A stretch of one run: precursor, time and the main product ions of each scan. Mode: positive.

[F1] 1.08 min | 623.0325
269.939 = 6
289.941 = 6
290.926 = 4
291.939 = 5
292.918 = 3
311.942 = 4
329.959 = 5
331.954 = 10
333.945 = 5
349.964 = 4
351.957 = 7
353.953 = 5
373.966 = 4
391.970 = 4
393.970 = 24
395.964 = 5
413.979 = 16
415.974 = 13
455.990 = 17
457.980 = 6
475.995 = 22
477.989 = 42
478.973 = 6
540.007 = 100
541.012 = 12
558.018 = 35
559.016 = 3
623.032 = 96

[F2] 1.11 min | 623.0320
269.934 = 4
287.950 = 5
289.944 = 6
290.932 = 4
291.940 = 4
309.951 = 3
331.954 = 12
333.952 = 3
351.959 = 10
353.956 = 5
373.965 = 6
393.971 = 21
395.968 = 5
413.974 = 15
415.970 = 12
455.986 = 18
457.983 = 8
475.996 = 21
477.988 = 38
478.986 = 4
540.006 = 100
541.009 = 13
558.013 = 26
559.022 = 5
623.032 = 97

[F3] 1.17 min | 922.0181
180.045 = 3
291.054 = 3
292.944 = 2
301.138 = 13
302.143 = 3
303.160 = 3
413.266 = 6
500.972 = 3
574.983 = 4
790.017 = 3
922.017 = 100

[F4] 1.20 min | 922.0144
229.053 = 3
301.143 = 14
302.137 = 6
390.091 = 4
413.265 = 5
450.013 = 4
456.040 = 3
543.278 = 3
672.951 = 3
677.987 = 4
789.975 = 8
922.018 = 100

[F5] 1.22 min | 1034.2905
134.998 = 2
189.014 = 5
245.135 = 2
301.087 = 2
301.143 = 11
383.014 = 2
413.263 = 100
414.270 = 28
415.221 = 3
415.271 = 5
644.014 = 3

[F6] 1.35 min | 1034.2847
117.040 = 3
301.117 = 2
301.145 = 11
413.264 = 100
414.120 = 2
414.265 = 35
415.271 = 9
454.277 = 4
644.005 = 5

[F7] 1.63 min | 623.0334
247.930 = 4
269.939 = 4
274.935 = 4
287.947 = 5
289.943 = 9
290.923 = 4
291.943 = 5
329.961 = 4
331.955 = 15
333.942 = 4
351.961 = 10
352.947 = 4
373.967 = 4
391.972 = 4
393.972 = 21
395.957 = 5
413.979 = 16
415.972 = 16
455.986 = 22
457.981 = 6
475.993 = 22
477.990 = 38
478.986 = 5
540.005 = 100
541.011 = 13
558.016 = 35
559.024 = 5
623.033 = 94

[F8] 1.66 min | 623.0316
125.990 = 4
204.975 = 4
269.939 = 5
289.944 = 5
290.924 = 4
331.953 = 10
351.960 = 8
352.942 = 3
373.967 = 4
393.971 = 23
395.966 = 5
411.981 = 3
413.977 = 12
415.971 = 14
416.960 = 3
455.989 = 17
457.983 = 6
475.987 = 17
477.989 = 37
478.985 = 5
540.006 = 100
541.008 = 14
558.015 = 32
559.019 = 4
623.030 = 94

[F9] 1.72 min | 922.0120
301.084 = 3
301.142 = 29
302.147 = 5
789.944 = 5
790.024 = 3
922.014 = 100

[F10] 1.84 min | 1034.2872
301.139 = 10
302.141 = 2
413.154 = 4
413.263 = 100
414.267 = 22
415.268 = 8
416.281 = 2
454.230 = 2
643.958 = 2
643.997 = 2

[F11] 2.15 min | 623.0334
269.938 = 7
287.946 = 4
289.939 = 5
290.925 = 4
291.940 = 4
311.950 = 4
329.958 = 6
331.953 = 13
333.945 = 5
351.962 = 10
352.943 = 4
353.953 = 4
373.970 = 4
393.969 = 22
413.978 = 12
415.971 = 16
455.985 = 19
457.985 = 6
475.996 = 22
477.988 = 38
478.983 = 7
540.005 = 100
541.013 = 11
558.016 = 36
559.012 = 4
623.034 = 93

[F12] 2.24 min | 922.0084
301.106 = 3
301.142 = 10
302.133 = 3
413.263 = 4
515.208 = 3
677.936 = 3
790.005 = 3
922.015 = 100

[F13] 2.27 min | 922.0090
152.029 = 3
299.108 = 3
301.139 = 12
302.134 = 4
353.132 = 3
413.260 = 3
529.161 = 3
623.751 = 3
789.945 = 4
922.014 = 100

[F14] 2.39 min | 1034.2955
104.099 = 3
189.013 = 5
301.138 = 12
302.134 = 2
413.107 = 3
413.262 = 100
414.266 = 37
415.275 = 4

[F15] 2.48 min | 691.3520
145.046 = 2
149.023 = 4
189.013 = 6
190.019 = 2
197.108 = 2
226.022 = 5
300.103 = 2
301.001 = 7
301.073 = 100
301.137 = 26
302.070 = 13
302.155 = 4
303.065 = 5
303.128 = 2
332.104 = 2
376.052 = 2
405.946 = 2
413.182 = 6
413.265 = 49
414.188 = 3
414.247 = 12
493.278 = 3
622.043 = 2
637.225 = 2

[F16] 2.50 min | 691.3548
189.018 = 3
298.117 = 2
301.006 = 5
301.073 = 100
301.141 = 13
302.070 = 11
302.138 = 4
303.070 = 7
304.068 = 3
413.265 = 51
414.271 = 12

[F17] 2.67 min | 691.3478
189.017 = 6
301.071 = 100
301.143 = 14
302.072 = 16
303.063 = 4
413.178 = 3
413.263 = 53
414.269 = 12
415.268 = 3

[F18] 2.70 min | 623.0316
125.993 = 4
204.974 = 3
269.938 = 6
289.943 = 8
290.926 = 4
291.938 = 4
331.955 = 10
333.947 = 4
349.961 = 5
351.961 = 8
352.938 = 4
353.954 = 6
373.963 = 5
391.973 = 4
393.971 = 24
395.967 = 5
413.979 = 13
415.966 = 15
455.988 = 19
457.989 = 6
475.994 = 23
477.989 = 37
478.988 = 5
540.006 = 94
541.011 = 11
558.017 = 32
559.022 = 4
623.034 = 100

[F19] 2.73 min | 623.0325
125.992 = 5
204.975 = 6
245.937 = 4
269.938 = 4
287.949 = 4
289.941 = 5
309.951 = 4
311.948 = 4
329.962 = 7
331.956 = 10
333.950 = 5
351.962 = 9
353.952 = 6
373.961 = 4
393.968 = 23
395.959 = 5
413.976 = 15
415.972 = 10
455.986 = 18
457.981 = 7
475.997 = 24
477.990 = 38
478.982 = 4
540.005 = 89
541.010 = 14
558.017 = 28
559.013 = 4
623.033 = 100

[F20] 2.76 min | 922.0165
146.072 = 3
228.055 = 4
287.102 = 3
299.095 = 3
301.072 = 11
301.139 = 11
302.076 = 7
302.138 = 3
305.125 = 3
413.257 = 6
543.983 = 3
677.991 = 3
922.013 = 100

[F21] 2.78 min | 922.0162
301.060 = 5
301.140 = 12
302.145 = 4
347.131 = 3
365.084 = 3
413.264 = 3
677.968 = 5
790.008 = 4
790.997 = 3
922.018 = 100

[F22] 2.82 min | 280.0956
95.064 = 11
108.042 = 22
121.069 = 6
122.101 = 6
124.087 = 21
135.112 = 5
148.984 = 6
149.023 = 100
150.006 = 7
150.024 = 13
151.027 = 6
156.014 = 5
167.051 = 5
175.110 = 5
184.074 = 9
186.035 = 7
191.084 = 9
201.004 = 5
204.042 = 27
205.045 = 5
206.041 = 5
212.082 = 5
213.097 = 8
213.118 = 19
218.111 = 9
221.117 = 5
233.108 = 6
262.144 = 5

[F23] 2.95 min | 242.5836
95.087 = 18
97.108 = 7
112.117 = 10
113.036 = 7
118.083 = 7
121.096 = 8
123.083 = 12
125.003 = 7
127.089 = 7
128.104 = 9
139.110 = 6
140.107 = 34
150.030 = 7
152.070 = 6
155.111 = 12
158.096 = 7
158.117 = 20
166.123 = 18
182.116 = 14
182.141 = 7
184.130 = 24
184.862 = 6
197.131 = 14
207.053 = 7
209.130 = 100
210.083 = 8
225.125 = 24
227.137 = 34

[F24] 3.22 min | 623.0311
269.938 = 4
287.946 = 4
289.942 = 6
290.923 = 5
311.944 = 4
329.957 = 5
331.954 = 11
333.945 = 3
349.960 = 3
351.957 = 12
352.949 = 4
353.955 = 6
373.959 = 4
393.969 = 20
395.962 = 6
413.975 = 11
414.961 = 3
415.969 = 14
455.987 = 19
457.979 = 4
475.991 = 22
477.991 = 38
478.977 = 4
540.006 = 100
541.009 = 11
558.017 = 31
602.016 = 3
623.031 = 86

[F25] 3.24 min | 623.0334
245.939 = 4
287.946 = 4
289.943 = 5
290.933 = 3
291.940 = 4
311.953 = 3
329.958 = 4
331.954 = 11
351.957 = 8
352.942 = 5
353.952 = 4
371.972 = 3
373.968 = 4
391.980 = 3
393.969 = 20
395.964 = 5
413.974 = 12
415.969 = 11
455.989 = 22
457.988 = 4
475.994 = 23
477.988 = 36
478.978 = 6
540.006 = 100
541.011 = 10
558.018 = 30
559.015 = 4
623.032 = 98

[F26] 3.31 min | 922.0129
104.102 = 3
114.070 = 4
281.153 = 3
285.157 = 3
298.123 = 3
301.138 = 9
303.087 = 3
413.200 = 5
414.266 = 3
465.157 = 3
644.030 = 3
677.960 = 4
683.144 = 4
769.078 = 3
922.009 = 100

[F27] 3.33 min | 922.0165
184.068 = 3
301.069 = 4
301.135 = 10
359.210 = 3
413.276 = 3
530.156 = 3
662.281 = 3
761.140 = 4
786.340 = 3
789.955 = 4
922.017 = 100

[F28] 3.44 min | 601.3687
154.119 = 2
171.008 = 3
184.068 = 5
188.992 = 4
189.014 = 7
209.094 = 3
211.100 = 3
245.059 = 4
258.102 = 2
263.079 = 9
301.140 = 24
302.146 = 7
413.067 = 3
413.266 = 100
414.194 = 3
414.267 = 39
415.125 = 3
415.170 = 5
415.264 = 4

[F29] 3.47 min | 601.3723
104.076 = 5
104.104 = 5
126.044 = 5
172.071 = 5
184.039 = 4
184.073 = 20
187.151 = 7
189.015 = 9
194.160 = 4
209.077 = 12
209.125 = 4
211.107 = 4
220.160 = 4
233.080 = 4
247.051 = 4
301.141 = 27
302.148 = 9
325.156 = 4
342.232 = 4
413.172 = 5
413.268 = 100
414.264 = 33
415.276 = 18
457.173 = 5
526.250 = 5
586.238 = 5
599.300 = 5
599.338 = 5

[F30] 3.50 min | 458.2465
104.104 = 13
121.887 = 2
158.106 = 2
163.011 = 3
166.126 = 2
184.073 = 100
185.028 = 3
185.063 = 7
198.094 = 3
220.103 = 3
225.124 = 3
227.178 = 3
231.109 = 2
234.074 = 3
239.108 = 3
243.169 = 3
258.118 = 9
301.147 = 3
302.110 = 2
339.223 = 4
360.180 = 2
394.199 = 3
395.207 = 2
408.184 = 3
408.221 = 4
426.215 = 12
427.128 = 3
440.235 = 2

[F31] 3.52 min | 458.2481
104.103 = 18
123.080 = 7
138.051 = 6
141.048 = 6
148.038 = 6
149.060 = 11
149.986 = 7
151.022 = 6
160.117 = 5
160.931 = 5
173.129 = 9
175.094 = 7
184.072 = 100
185.072 = 10
195.112 = 6
197.138 = 6
198.086 = 7
212.161 = 6
213.110 = 6
222.140 = 7
240.120 = 7
245.069 = 7
249.174 = 6
320.190 = 6
337.181 = 7
379.127 = 6
426.222 = 8
449.184 = 6

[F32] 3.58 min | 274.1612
98.986 = 4
104.107 = 36
105.074 = 3
122.047 = 4
124.998 = 13
136.080 = 3
155.017 = 3
178.113 = 3
178.136 = 4
179.127 = 11
180.133 = 3
184.072 = 100
185.078 = 10
188.992 = 2
192.140 = 3
194.044 = 2
207.117 = 2
215.120 = 3
220.161 = 8
221.168 = 3
227.014 = 2
234.129 = 4
240.942 = 2
241.003 = 2
241.132 = 4
248.203 = 3
262.180 = 4
262.220 = 23

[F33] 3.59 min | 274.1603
98.982 = 4
104.108 = 45
105.063 = 3
125.003 = 24
136.066 = 5
159.082 = 3
162.090 = 3
176.103 = 3
178.128 = 8
179.130 = 15
180.973 = 3
184.072 = 100
185.078 = 10
190.117 = 4
192.133 = 6
193.143 = 4
194.117 = 4
206.156 = 3
215.025 = 4
220.131 = 4
220.171 = 20
222.960 = 3
222.998 = 3
234.189 = 3
237.154 = 9
255.163 = 5
262.215 = 24
263.218 = 5

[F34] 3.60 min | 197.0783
108.051 = 13
114.034 = 7
115.040 = 8
118.060 = 9
119.056 = 8
130.068 = 8
143.079 = 8
146.056 = 11
157.094 = 14
168.075 = 10
170.095 = 100
171.077 = 10
171.103 = 20
175.070 = 11
177.135 = 8

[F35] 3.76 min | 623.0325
184.076 = 4
287.947 = 5
289.942 = 6
290.930 = 4
291.940 = 5
329.958 = 3
331.952 = 12
333.948 = 4
351.958 = 11
352.944 = 4
353.958 = 5
391.974 = 3
393.971 = 23
395.969 = 4
413.976 = 11
415.971 = 10
416.953 = 4
455.984 = 18
457.983 = 5
475.995 = 19
477.987 = 37
478.983 = 5
540.007 = 100
541.010 = 9
558.018 = 29
559.016 = 5
623.032 = 96

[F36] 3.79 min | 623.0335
184.074 = 5
287.948 = 4
289.943 = 5
292.923 = 4
309.953 = 4
329.953 = 4
331.953 = 15
333.951 = 4
351.954 = 7
352.944 = 3
353.954 = 4
373.962 = 4
393.972 = 21
395.964 = 5
413.978 = 14
415.975 = 12
455.987 = 17
457.980 = 6
475.990 = 20
477.987 = 34
478.984 = 5
540.007 = 100
541.008 = 13
558.017 = 30
559.027 = 4
623.030 = 98

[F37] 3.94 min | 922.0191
175.114 = 5
184.073 = 8
212.161 = 5
225.092 = 5
253.160 = 5
275.194 = 5
280.125 = 4
301.136 = 9
388.117 = 4
413.261 = 7
425.245 = 4
458.215 = 4
460.233 = 6
462.269 = 11
478.237 = 5
480.280 = 7
502.224 = 4
520.254 = 4
534.231 = 6
538.233 = 5
538.271 = 7
552.251 = 4
560.265 = 4
560.291 = 4
627.292 = 5
644.030 = 4
665.390 = 4
922.015 = 100

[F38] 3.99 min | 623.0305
269.935 = 4
287.948 = 4
289.944 = 7
290.927 = 4
331.952 = 11
333.950 = 4
351.959 = 7
353.952 = 5
373.961 = 4
393.969 = 19
413.977 = 11
415.971 = 13
455.988 = 19
457.983 = 7
475.991 = 22
477.989 = 39
478.987 = 5
540.006 = 91
541.010 = 11
558.017 = 33
559.021 = 4
623.031 = 100

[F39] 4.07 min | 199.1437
102.944 = 5
112.068 = 7
143.069 = 5
157.087 = 5
158.065 = 12
159.062 = 5
170.097 = 100
171.100 = 54
172.092 = 13
175.062 = 14
194.991 = 5

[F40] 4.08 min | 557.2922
104.106 = 24
126.022 = 39
148.000 = 60
157.096 = 24
161.128 = 32
173.140 = 39
184.078 = 100
208.057 = 47
209.135 = 26
213.161 = 32
227.146 = 38
228.149 = 28
267.173 = 23
307.243 = 32
335.239 = 79
336.227 = 34
349.215 = 37
353.244 = 65
411.238 = 23
460.250 = 33
462.267 = 38
463.264 = 25
478.256 = 28
478.324 = 37
522.203 = 24
522.238 = 43
555.246 = 32
555.296 = 27

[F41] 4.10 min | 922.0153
126.026 = 4
146.098 = 5
184.074 = 17
289.123 = 4
301.139 = 11
337.257 = 5
351.218 = 5
391.206 = 5
422.128 = 4
457.306 = 4
462.281 = 4
478.254 = 4
482.209 = 6
492.248 = 4
534.238 = 6
536.119 = 4
536.202 = 6
536.244 = 7
537.257 = 8
555.194 = 4
568.205 = 6
588.271 = 5
649.337 = 4
677.978 = 4
736.247 = 4
789.991 = 7
918.346 = 5
922.012 = 100

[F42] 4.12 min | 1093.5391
335.230 = 3
337.249 = 9
338.251 = 4
460.249 = 18
461.261 = 5
462.266 = 100
463.265 = 28
464.277 = 30
465.280 = 7
478.260 = 35
479.263 = 11
480.276 = 59
481.280 = 13
482.290 = 12
483.287 = 3
496.272 = 16
497.266 = 4
498.288 = 50
499.287 = 15
500.302 = 4
514.285 = 23
515.287 = 11
516.297 = 23
517.304 = 6
538.253 = 2
1013.592 = 4
1015.600 = 7
1016.607 = 3

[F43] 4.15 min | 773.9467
319.240 = 3
337.251 = 16
338.255 = 4
462.265 = 100
463.269 = 31
464.268 = 9
480.276 = 43
481.279 = 13
482.279 = 4
498.287 = 29
499.291 = 9
500.288 = 3
516.297 = 11
517.301 = 4

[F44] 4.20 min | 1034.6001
337.251 = 13
338.255 = 3
462.266 = 100
463.269 = 32
464.267 = 10
480.276 = 48
481.280 = 15
482.278 = 5
498.287 = 34
499.290 = 11
500.288 = 4
516.298 = 12
517.301 = 4
1031.596 = 7
1032.598 = 5

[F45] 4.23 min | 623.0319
287.949 = 4
289.942 = 6
290.927 = 3
291.938 = 3
309.949 = 3
329.955 = 4
331.953 = 12
333.951 = 5
349.967 = 4
351.957 = 8
353.956 = 5
373.960 = 3
393.972 = 20
395.967 = 3
413.975 = 15
415.973 = 13
416.958 = 3
455.987 = 20
457.982 = 6
475.994 = 20
477.989 = 40
478.983 = 6
540.006 = 96
541.011 = 13
558.017 = 35
559.022 = 4
623.033 = 100

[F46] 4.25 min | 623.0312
125.991 = 4
204.972 = 4
269.939 = 4
287.946 = 5
289.941 = 8
290.927 = 4
329.956 = 4
331.953 = 12
333.949 = 4
349.964 = 4
351.960 = 10
353.951 = 6
373.961 = 4
391.972 = 4
393.970 = 24
395.968 = 6
413.978 = 16
415.972 = 16
455.987 = 21
457.981 = 7
475.994 = 23
477.989 = 41
478.990 = 5
540.006 = 100
541.007 = 12
558.015 = 35
559.024 = 4
623.031 = 95

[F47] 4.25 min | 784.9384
319.245 = 3
337.251 = 16
338.256 = 5
395.250 = 4
413.263 = 7
414.266 = 2
462.265 = 99
463.266 = 26
464.268 = 8
480.275 = 33
481.282 = 12
482.281 = 4
484.249 = 4
498.287 = 20
499.277 = 5
502.258 = 10
503.261 = 4
516.296 = 9
517.301 = 3
520.268 = 22
521.269 = 6
522.263 = 3
538.144 = 3
538.281 = 100
539.285 = 31
540.274 = 9

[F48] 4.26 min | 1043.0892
337.249 = 6
462.173 = 3
462.266 = 68
463.271 = 19
464.269 = 6
480.277 = 67
481.277 = 19
482.282 = 7
498.287 = 75
499.291 = 22
500.278 = 7
516.298 = 52
517.300 = 17
518.296 = 5
520.269 = 9
521.276 = 3
533.326 = 4
538.281 = 100
539.286 = 36
540.280 = 13
1013.586 = 4
1014.579 = 3
1031.597 = 46
1032.446 = 3
1032.597 = 30
1033.570 = 9
1033.610 = 11
1034.603 = 5

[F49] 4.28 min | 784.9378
148.001 = 3
227.138 = 2
319.241 = 3
337.253 = 16
338.260 = 4
395.252 = 6
413.267 = 6
462.265 = 100
463.268 = 30
464.269 = 10
465.259 = 3
480.165 = 2
480.277 = 36
481.279 = 13
482.285 = 3
484.242 = 3
498.286 = 25
499.292 = 7
502.256 = 10
503.256 = 4
516.296 = 8
517.280 = 2
520.267 = 22
521.275 = 6
522.273 = 3
538.279 = 99
539.280 = 27
540.285 = 11

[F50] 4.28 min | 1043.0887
337.247 = 5
462.268 = 66
463.270 = 19
464.268 = 8
480.275 = 62
481.280 = 17
482.279 = 6
498.286 = 67
499.294 = 20
500.285 = 5
502.265 = 3
516.301 = 50
517.295 = 12
518.295 = 5
520.271 = 8
533.321 = 2
538.280 = 100
539.286 = 24
540.281 = 10
541.279 = 2
1013.588 = 4
1014.569 = 3
1031.365 = 2
1031.597 = 39
1032.593 = 24
1033.594 = 12
1034.531 = 3
1034.617 = 4

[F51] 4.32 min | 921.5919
209.131 = 5
319.238 = 4
335.234 = 3
337.211 = 5
337.253 = 21
338.257 = 5
353.250 = 5
371.220 = 4
371.256 = 6
388.291 = 10
389.269 = 6
406.292 = 32
407.240 = 5
407.300 = 17
462.144 = 5
462.267 = 100
463.271 = 27
464.245 = 8
464.270 = 15
480.271 = 27
481.273 = 11
482.283 = 6
498.227 = 4
498.290 = 21
516.263 = 3
516.307 = 6
539.287 = 4
554.249 = 5

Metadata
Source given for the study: animalia
Instrument: maXis
Preparation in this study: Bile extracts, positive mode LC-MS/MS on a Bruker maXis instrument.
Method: positive mode LC-MS/MS, maXis
Material: bile
Dataset: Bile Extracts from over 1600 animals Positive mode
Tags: Bile Acids, Animals, Bile Salts
